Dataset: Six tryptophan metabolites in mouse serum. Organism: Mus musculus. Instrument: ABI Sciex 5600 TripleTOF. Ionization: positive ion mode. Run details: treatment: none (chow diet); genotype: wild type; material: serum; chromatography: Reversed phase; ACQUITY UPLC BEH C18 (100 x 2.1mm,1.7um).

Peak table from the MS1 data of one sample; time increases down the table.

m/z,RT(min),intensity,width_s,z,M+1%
976.5839,7.86,2.9e2,23,-,-
944.5604,7.86,2.8e2,18,-,-
980.8564,7.90,7.6e2,18,-,-
977.5992,7.90,6.8e2,13,-,-
186.2203,7.90,6.5e2,8,-,-
897.5525,7.90,6.5e2,23,1,49
842.5205,7.90,6.4e2,26,-,-
956.5860,7.90,6.1e2,18,-,-
814.5037,7.90,5.3e2,23,-,-
980.5989,7.90,5.1e2,23,-,-
952.5780,7.90,5.0e2,47,-,-
786.4865,7.90,5.0e2,18,-,-
999.8408,7.90,4.7e2,18,-,-
786.7377,7.90,4.7e2,16,-,-
998.6044,7.90,4.6e2,31,-,-
872.5322,7.90,4.1e2,18,-,-
335.1217,7.90,4.1e2,23,-,-
943.5746,7.90,3.9e2,31,-,-
950.3410,7.90,3.8e2,13,-,-
925.3207,7.90,3.8e2,21,2,128
814.2545,7.90,3.7e2,23,2,80
921.8194,7.90,3.7e2,26,-,-
823.4958,7.90,3.5e2,21,-,-
842.0222,7.90,3.5e2,26,-,-
731.4524,7.90,3.5e2,13,-,-
963.5851,7.90,3.2e2,34,2,87
888.5346,7.90,3.2e2,16,-,-
279.1196,7.90,3.2e2,39,-,-
972.5756,7.90,3.1e2,28,1,92
969.5809,7.90,3.0e2,28,-,-
995.6051,7.90,2.9e2,18,-,-
820.5016,7.90,2.8e2,18,-,-
986.5769,7.90,2.7e2,21,-,-
896.5419,7.90,2.5e2,18,-,-
932.3243,7.90,2.4e2,23,-,-
883.5395,7.90,2.3e2,26,-,-
130.9656,7.94,8.8e2,65,-,-
842.2729,7.94,6.3e2,16,2,66
953.5873,7.94,5.9e2,13,-,-
977.8527,7.94,4.4e2,18,-,-
959.5819,7.94,4.3e2,21,-,-
327.1419,7.94,4.2e2,21,-,-
831.5111,7.94,3.4e2,13,-,-
991.5980,7.94,3.3e2,39,-,-
978.1056,7.94,3.2e2,16,-,-
919.5404,7.94,3.0e2,13,-,-
999.5948,7.94,2.9e2,36,-,-
983.3393,7.94,2.7e2,18,-,-
951.5698,7.94,2.6e2,28,-,-
952.8410,7.94,2.2e2,18,-,-
948.0601,7.94,1.8e2,16,-,-
949.5807,7.99,5.8e2,26,2,90
516.2964,7.99,5.6e2,13,-,-
341.1557,7.99,4.7e2,21,-,-
870.0398,7.99,4.6e2,28,2,94
971.5909,7.99,4.6e2,16,-,-
926.0775,7.99,4.5e2,13,-,-
953.3414,7.99,4.5e2,16,2,136
975.5789,7.99,4.5e2,34,-,-
893.5507,7.99,4.4e2,23,-,-
948.5489,7.99,4.3e2,23,-,-
929.0695,7.99,4.2e2,13,-,-
947.5645,7.99,4.1e2,21,-,-
975.3268,7.99,4.0e2,13,-,-
897.8065,7.99,3.7e2,21,2,147
236.1668,7.99,3.0e2,26,-,-
915.5602,7.99,2.8e2,34,-,-
994.0074,8.03,4.2e2,21,-,-
981.1098,8.03,3.4e2,31,-,-
518.3505,8.03,3.1e2,13,-,-
873.5368,8.03,3.1e2,16,-,-
972.2009,8.03,3.0e2,18,-,-
971.9952,8.03,2.9e2,13,-,-
83.9963,8.03,2.2e2,44,-,-
957.0872,8.03,2.1e2,16,-,-
55.0082,8.03,1.8e2,28,-,-
227.1271,8.07,1.7e3,13,-,-
523.3075,8.07,1.6e3,18,1,37
405.2453,8.07,1.1e3,18,-,-
323.0582,8.07,9.0e2,18,-,-
968.5943,8.07,5.5e2,10,-,-
981.3581,8.07,5.2e2,16,-,-
898.0590,8.07,5.1e2,18,2,63
982.8040,8.07,3.6e2,23,-,-
896.1508,8.07,3.4e2,18,-,-
985.5934,8.07,2.9e2,23,-,-
977.7948,8.07,2.3e2,18,-,-
61.0392,8.07,2.2e2,52,-,-
383.2629,8.07,2.1e2,18,-,-
217.1045,8.07,1.6e2,26,-,-
311.1456,8.12,1.4e3,13,-,-
271.1532,8.12,7.5e2,10,-,-
937.9737,8.12,6.5e2,13,-,-
215.1265,8.12,5.6e2,21,-,-
975.8164,8.12,5.3e2,16,-,-
973.3449,8.12,5.2e2,21,-,-
993.8084,8.12,5.0e2,16,-,-
959.9894,8.12,4.9e2,23,-,-
241.1413,8.12,4.6e2,13,-,-
940.9877,8.12,4.0e2,18,-,-
